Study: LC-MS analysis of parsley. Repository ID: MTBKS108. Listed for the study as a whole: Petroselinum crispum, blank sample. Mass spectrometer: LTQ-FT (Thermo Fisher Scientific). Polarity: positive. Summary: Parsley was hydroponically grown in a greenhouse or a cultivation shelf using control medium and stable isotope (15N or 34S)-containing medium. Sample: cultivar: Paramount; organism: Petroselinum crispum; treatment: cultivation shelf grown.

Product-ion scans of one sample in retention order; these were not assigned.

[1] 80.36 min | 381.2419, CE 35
| Product m/z | Abundance [%] |
| :--- | :--- |
| 171.0843 | 20 |
| 307.2115 | 4 |
| 323.3416 | 6 |
| 363.3242 | 100 |

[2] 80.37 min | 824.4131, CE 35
| Product m/z | Abundance [%] |
| :--- | :--- |
| 272.1214 | 5 |
| 274.1239 | 6 |
| 277.1503 | 5 |
| 371.3078 | 5 |
| 456.1265 | 6 |
| 463.4167 | 5 |
| 494.0776 | 5 |
| 499.6007 | 5 |
| 515.6703 | 10 |
| 517.4848 | 4 |
| 528.6104 | 9 |
| 531.6231 | 5 |
| 537.4710 | 5 |
| 582.2555 | 4 |
| 629.4724 | 6 |
| 631.5662 | 6 |
| 641.6802 | 13 |
| 659.3345 | 9 |
| 677.4416 | 16 |
| 695.1683 | 38 |
| 695.7820 | 10 |
| 729.8625 | 4 |
| 736.6146 | 5 |
| 749.4868 | 5 |
| 752.4495 | 4 |
| 765.7413 | 12 |
| 788.3702 | 19 |
| 805.3162 | 14 |
| 806.4005 | 100 |

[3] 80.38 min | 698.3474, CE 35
| Product m/z | Abundance [%] |
| :--- | :--- |
| 308.2382 | 7 |
| 345.4157 | 7 |
| 391.3068 | 77 |
| 423.2758 | 16 |
| 520.5599 | 4 |
| 551.5605 | 33 |
| 569.3835 | 100 |
| 623.6234 | 13 |
| 639.4717 | 5 |
| 662.1231 | 6 |
| 680.3958 | 29 |

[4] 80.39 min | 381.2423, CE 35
| Product m/z | Abundance [%] |
| :--- | :--- |
| 171.0129 | 18 |
| 363.3703 | 100 |

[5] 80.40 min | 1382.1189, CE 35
| Product m/z | Abundance [%] |
| :--- | :--- |
| 831.1160 | 29 |
| 856.5188 | 68 |
| 1218.1823 | 56 |
| 1277.2378 | 43 |
| 1345.7266 | 100 |
| 1349.7250 | 44 |
| 1363.7061 | 57 |
| 1367.3090 | 24 |

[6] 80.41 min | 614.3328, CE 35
| Product m/z | Abundance [%] |
| :--- | :--- |
| 269.1278 | 5 |
| 539.4291 | 18 |
| 553.3247 | 6 |
| 567.5137 | 4 |
| 568.2364 | 5 |
| 570.3231 | 8 |
| 577.4455 | 20 |
| 581.6889 | 5 |
| 594.9391 | 13 |
| 595.5607 | 100 |
| 596.5520 | 28 |
| 604.7236 | 8 |

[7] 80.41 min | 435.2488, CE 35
| Product m/z | Abundance [%] |
| :--- | :--- |
| 239.1591 | 19 |
| 267.0475 | 23 |
| 386.2393 | 5 |
| 389.3458 | 7 |
| 399.2721 | 25 |
| 400.3131 | 17 |
| 403.3783 | 83 |
| 417.1991 | 100 |
| 418.3157 | 16 |

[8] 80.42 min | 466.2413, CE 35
| Product m/z | Abundance [%] |
| :--- | :--- |
| 276.1512 | 23 |
| 325.2631 | 45 |
| 346.2045 | 10 |
| 388.2557 | 6 |
| 416.2836 | 17 |
| 430.3633 | 10 |
| 438.3781 | 4 |
| 447.6622 | 16 |
| 448.3962 | 100 |

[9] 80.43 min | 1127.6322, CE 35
| Product m/z | Abundance [%] |
| :--- | :--- |
| 421.2266 | 66 |
| 740.7249 | 16 |
| 976.5566 | 20 |
| 1022.7233 | 39 |
| 1068.1663 | 13 |
| 1071.4263 | 34 |
| 1079.4453 | 31 |
| 1091.4076 | 100 |
| 1099.3059 | 38 |
| 1107.8679 | 9 |

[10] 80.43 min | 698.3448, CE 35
| Product m/z | Abundance [%] |
| :--- | :--- |
| 234.1351 | 5 |
| 391.3177 | 100 |
| 423.4752 | 5 |
| 449.4301 | 5 |
| 453.3002 | 4 |
| 455.2259 | 4 |
| 466.2546 | 4 |
| 476.7819 | 4 |
| 515.7005 | 5 |
| 539.2871 | 6 |
| 551.4547 | 48 |
| 559.9086 | 4 |
| 569.3179 | 100 |
| 623.4865 | 24 |
| 637.6006 | 5 |
| 679.1732 | 10 |
| 680.1506 | 21 |
| 680.9192 | 12 |

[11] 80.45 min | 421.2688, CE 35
| Product m/z | Abundance [%] |
| :--- | :--- |
| 144.0660 | 5 |
| 195.0012 | 4 |
| 260.1403 | 8 |
| 326.3023 | 7 |
| 368.2902 | 4 |
| 375.3390 | 4 |
| 385.3143 | 100 |
| 386.3678 | 51 |
| 403.2438 | 82 |
| 404.2923 | 50 |

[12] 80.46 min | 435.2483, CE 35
| Product m/z | Abundance [%] |
| :--- | :--- |
| 239.1908 | 12 |
| 267.0737 | 16 |
| 389.1717 | 9 |
| 399.3086 | 25 |
| 400.2828 | 14 |
| 403.2831 | 50 |
| 417.2107 | 100 |
| 418.2630 | 14 |

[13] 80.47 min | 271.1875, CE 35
| Product m/z | Abundance [%] |
| :--- | :--- |
| 129.0201 | 7 |
| 143.0408 | 8 |
| 145.1089 | 6 |
| 147.0433 | 6 |
| 153.0562 | 13 |
| 157.0539 | 11 |
| 171.0342 | 7 |
| 193.1787 | 9 |
| 197.1979 | 5 |
| 201.2110 | 5 |
| 203.1297 | 6 |
| 211.0392 | 5 |
| 215.0786 | 6 |
| 223.1599 | 7 |
| 225.0942 | 7 |
| 229.0080 | 17 |
| 235.2314 | 15 |
| 243.2141 | 9 |
| 253.1313 | 100 |
| 254.1523 | 4 |
| 256.2624 | 6 |
| 261.8914 | 6 |

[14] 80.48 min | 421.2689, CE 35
| Product m/z | Abundance [%] |
| :--- | :--- |
| 260.1524 | 4 |
| 326.2467 | 8 |
| 385.3134 | 100 |
| 386.3287 | 45 |
| 403.3005 | 60 |
| 404.2726 | 41 |

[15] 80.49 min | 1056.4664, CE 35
| Product m/z | Abundance [%] |
| :--- | :--- |
| 316.1462 | 7 |
| 388.4165 | 6 |
| 404.3123 | 9 |
| 412.4179 | 5 |
| 472.0939 | 5 |
| 473.2119 | 6 |
| 491.3568 | 11 |
| 548.4185 | 6 |
| 599.3753 | 14 |
| 617.4041 | 16 |
| 623.9631 | 5 |
| 635.4427 | 9 |
| 660.4994 | 8 |
| 671.5118 | 8 |
| 687.4818 | 7 |
| 702.2031 | 6 |
| 746.3740 | 30 |
| 760.1061 | 6 |
| 764.5394 | 17 |
| 781.9147 | 7 |
| 873.5168 | 15 |
| 890.0728 | 11 |
| 891.3068 | 10 |
| 908.6837 | 10 |
| 909.5355 | 28 |
| 927.2198 | 18 |
| 927.8225 | 5 |
| 964.8672 | 6 |
| 981.4260 | 5 |
| 986.2153 | 8 |
| 994.6245 | 11 |
| 1011.4673 | 7 |
| 1020.8529 | 15 |
| 1036.9885 | 5 |
| 1037.8538 | 31 |
| 1038.5847 | 100 |

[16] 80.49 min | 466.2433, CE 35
| Product m/z | Abundance [%] |
| :--- | :--- |
| 179.0917 | 6 |
| 276.2292 | 19 |
| 325.2557 | 20 |
| 346.2777 | 6 |
| 388.2692 | 8 |
| 416.3797 | 19 |
| 430.3821 | 9 |
| 447.6693 | 21 |
| 448.3503 | 100 |

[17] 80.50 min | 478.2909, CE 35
| Product m/z | Abundance [%] |
| :--- | :--- |
| 284.2430 | 7 |
| 300.2155 | 13 |
| 301.3508 | 5 |
| 332.0405 | 7 |
| 337.4014 | 100 |
| 346.3448 | 9 |
| 404.8058 | 13 |
| 413.4788 | 14 |
| 431.3059 | 8 |
| 440.9247 | 7 |
| 450.3878 | 14 |
| 459.6664 | 14 |
| 460.3370 | 58 |
| 469.2594 | 10 |

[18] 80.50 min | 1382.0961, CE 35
| Product m/z | Abundance [%] |
| :--- | :--- |
| 884.3157 | 66 |
| 901.4338 | 100 |
| 995.8197 | 46 |
| 1070.5978 | 50 |
| 1363.1755 | 90 |
| 1366.3831 | 39 |
| 1367.9080 | 98 |

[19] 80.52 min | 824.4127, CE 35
| Product m/z | Abundance [%] |
| :--- | :--- |
| 274.2661 | 15 |
| 347.3076 | 9 |
| 356.4247 | 7 |
| 459.3916 | 8 |
| 487.4065 | 11 |
| 495.3718 | 7 |
| 500.5294 | 10 |
| 513.3907 | 9 |
| 516.7757 | 7 |
| 521.3721 | 7 |
| 532.1452 | 9 |
| 556.5543 | 10 |
| 566.4647 | 8 |
| 593.5328 | 7 |
| 628.5205 | 13 |
| 641.3138 | 22 |
| 643.2405 | 12 |
| 645.8196 | 15 |
| 649.6710 | 7 |
| 660.3663 | 8 |
| 686.5412 | 9 |
| 695.3056 | 13 |
| 696.4464 | 13 |
| 730.1578 | 8 |
| 734.9160 | 7 |
| 765.1931 | 12 |
| 769.3167 | 9 |
| 770.6777 | 9 |
| 771.7267 | 9 |
| 775.7486 | 8 |
| 780.6064 | 7 |
| 788.3173 | 32 |
| 789.4359 | 10 |
| 793.4659 | 54 |
| 806.4100 | 91 |
| 807.4716 | 100 |

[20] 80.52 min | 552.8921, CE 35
| Product m/z | Abundance [%] |
| :--- | :--- |
| 283.2937 | 11 |
| 293.1446 | 9 |
| 295.2382 | 9 |
| 315.3578 | 8 |
| 321.3038 | 7 |
| 325.1539 | 7 |
| 360.3162 | 7 |
| 374.4561 | 8 |
| 381.1008 | 12 |
| 386.9868 | 7 |
| 390.3712 | 24 |
| 391.3105 | 8 |
| 403.2780 | 19 |
| 404.3812 | 25 |
| 405.2438 | 100 |
| 406.2537 | 19 |
| 407.2852 | 14 |
| 409.2881 | 8 |
| 414.3651 | 9 |
| 423.1291 | 10 |
| 424.2371 | 11 |
| 433.3934 | 8 |
| 436.1420 | 12 |
| 441.5093 | 8 |
| 453.0851 | 10 |
| 477.3514 | 8 |
| 479.3594 | 8 |
| 482.8184 | 10 |
| 488.2985 | 8 |
| 493.4783 | 13 |
| 508.1989 | 9 |
| 518.1884 | 13 |
| 534.3369 | 73 |
| 535.4548 | 60 |
| 536.6656 | 12 |
| 543.5015 | 20 |

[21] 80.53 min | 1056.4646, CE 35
| Product m/z | Abundance [%] |
| :--- | :--- |
| 332.2423 | 5 |
| 343.2741 | 7 |
| 375.1691 | 5 |
| 379.1362 | 7 |
| 401.2212 | 6 |
| 404.2205 | 4 |
| 455.3702 | 4 |
| 504.9570 | 5 |
| 547.3446 | 4 |
| 550.3423 | 5 |
| 599.6238 | 9 |
| 617.3672 | 25 |
| 635.0435 | 4 |
| 702.4492 | 4 |
| 746.4310 | 29 |
| 747.4103 | 4 |
| 764.4227 | 24 |
| 832.0828 | 7 |
| 868.3337 | 7 |
| 873.5426 | 10 |
| 890.3146 | 7 |
| 891.5110 | 16 |
| 909.4563 | 19 |
| 918.3180 | 4 |
| 927.4851 | 16 |
| 976.7694 | 7 |
| 984.9275 | 7 |
| 994.5817 | 15 |
| 995.8467 | 4 |
| 1020.3488 | 11 |
| 1028.9114 | 5 |
| 1032.4805 | 4 |
| 1037.6260 | 23 |
| 1038.5552 | 100 |

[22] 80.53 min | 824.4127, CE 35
| Product m/z | Abundance [%] |
| :--- | :--- |
| 309.3116 | 7 |
| 373.3928 | 7 |
| 388.0732 | 12 |
| 442.2761 | 6 |
| 468.4604 | 14 |
| 481.2463 | 8 |
| 499.4042 | 6 |
| 501.5112 | 8 |
| 513.5552 | 10 |
| 575.3633 | 8 |
| 592.5991 | 6 |
| 626.1732 | 10 |
| 630.5684 | 8 |
| 633.4963 | 12 |
| 641.5880 | 6 |
| 642.3755 | 12 |
| 661.6302 | 16 |
| 679.7714 | 11 |
| 696.3621 | 7 |
| 697.0086 | 7 |
| 724.3510 | 13 |
| 728.4588 | 12 |
| 742.7493 | 6 |
| 743.7556 | 9 |
| 744.6750 | 10 |
| 751.5184 | 9 |
| 764.4716 | 7 |
| 773.5912 | 10 |
| 778.7724 | 8 |
| 780.2150 | 7 |
| 790.5911 | 7 |
| 793.6644 | 94 |
| 794.5990 | 24 |
| 803.0604 | 6 |
| 807.6895 | 100 |
| 808.5424 | 53 |

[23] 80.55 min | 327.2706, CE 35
| Product m/z | Abundance [%] |
| :--- | :--- |
| 214.0052 | 7 |
| 249.1832 | 5 |
| 250.2733 | 7 |
| 292.3316 | 6 |
| 309.2827 | 31 |
| 310.2585 | 100 |

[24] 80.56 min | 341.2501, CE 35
| Product m/z | Abundance [%] |
| :--- | :--- |
| 135.0063 | 5 |
| 247.3030 | 4 |
| 323.2421 | 100 |

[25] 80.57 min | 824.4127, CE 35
| Product m/z | Abundance [%] |
| :--- | :--- |
| 274.1949 | 15 |
| 308.1448 | 4 |
| 409.0037 | 7 |
| 413.4617 | 6 |
| 457.9901 | 6 |
| 481.4571 | 5 |
| 506.4600 | 6 |
| 520.9698 | 6 |
| 575.1765 | 4 |
| 641.4620 | 7 |
| 667.3091 | 5 |
| 669.9843 | 5 |
| 695.5080 | 11 |
| 731.6819 | 4 |
| 737.6678 | 4 |
| 764.2784 | 4 |
| 771.4766 | 4 |
| 779.1749 | 5 |
| 781.7962 | 5 |
| 787.9796 | 5 |
| 788.6448 | 12 |
| 789.7110 | 11 |
| 793.4582 | 20 |
| 806.3474 | 100 |
| 807.3367 | 45 |

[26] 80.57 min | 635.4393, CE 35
| Product m/z | Abundance [%] |
| :--- | :--- |
| 409.3211 | 5 |
| 585.3627 | 15 |
| 602.3974 | 35 |
| 603.5049 | 10 |
| 617.4081 | 100 |

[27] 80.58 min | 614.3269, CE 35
| Product m/z | Abundance [%] |
| :--- | :--- |
| 211.1378 | 6 |
| 279.3388 | 5 |
| 296.2448 | 6 |
| 340.3319 | 5 |
| 341.3187 | 7 |
| 351.0989 | 5 |
| 352.0042 | 4 |
| 358.4415 | 6 |
| 381.2276 | 5 |
| 396.4501 | 6 |
| 407.3011 | 8 |
| 423.4749 | 5 |
| 431.4435 | 11 |
| 439.4832 | 4 |
| 441.0706 | 13 |
| 467.4728 | 8 |
| 482.9425 | 5 |
| 484.3845 | 8 |
| 494.1992 | 6 |
| 496.8492 | 5 |
| 508.2354 | 5 |
| 511.3574 | 4 |
| 539.4882 | 20 |
| 540.5768 | 6 |
| 541.5508 | 6 |
| 553.3829 | 23 |
| 555.0199 | 6 |
| 567.5934 | 7 |
| 568.4278 | 8 |
| 577.5225 | 13 |
| 581.4345 | 16 |
| 582.6478 | 19 |
| 591.5166 | 8 |
| 595.5428 | 100 |
| 596.5026 | 65 |
| 599.7899 | 4 |

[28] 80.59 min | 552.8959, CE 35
| Product m/z | Abundance [%] |
| :--- | :--- |
| 162.0792 | 6 |
| 249.1427 | 6 |
| 251.2726 | 6 |
| 286.8019 | 6 |
| 308.2172 | 8 |
| 335.3816 | 10 |
| 363.3969 | 11 |
| 371.3082 | 6 |
| 384.4398 | 14 |
| 390.4608 | 25 |
| 399.4904 | 7 |
| 403.3320 | 9 |
| 404.6794 | 29 |
| 405.2971 | 100 |
| 406.2994 | 21 |
| 407.7448 | 9 |
| 421.1457 | 6 |
| 422.2665 | 8 |
| 422.9795 | 18 |
| 432.1035 | 6 |
| 436.1368 | 7 |
| 452.9800 | 15 |
| 463.3272 | 6 |
| 474.1459 | 6 |
| 491.0093 | 8 |
| 506.2979 | 7 |
| 517.4933 | 7 |
| 518.2437 | 11 |
| 520.5622 | 8 |
| 522.4653 | 6 |
| 524.2119 | 7 |
| 525.7148 | 6 |
| 534.3301 | 88 |
| 535.3577 | 39 |
| 537.9647 | 7 |
| 543.7195 | 12 |

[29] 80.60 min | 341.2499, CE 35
| Product m/z | Abundance [%] |
| :--- | :--- |
| 247.2969 | 5 |
| 323.2758 | 100 |

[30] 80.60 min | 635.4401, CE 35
| Product m/z | Abundance [%] |
| :--- | :--- |
| 409.3887 | 4 |
| 585.4596 | 24 |
| 602.4127 | 30 |
| 603.4996 | 10 |
| 616.9527 | 13 |
| 617.5604 | 100 |
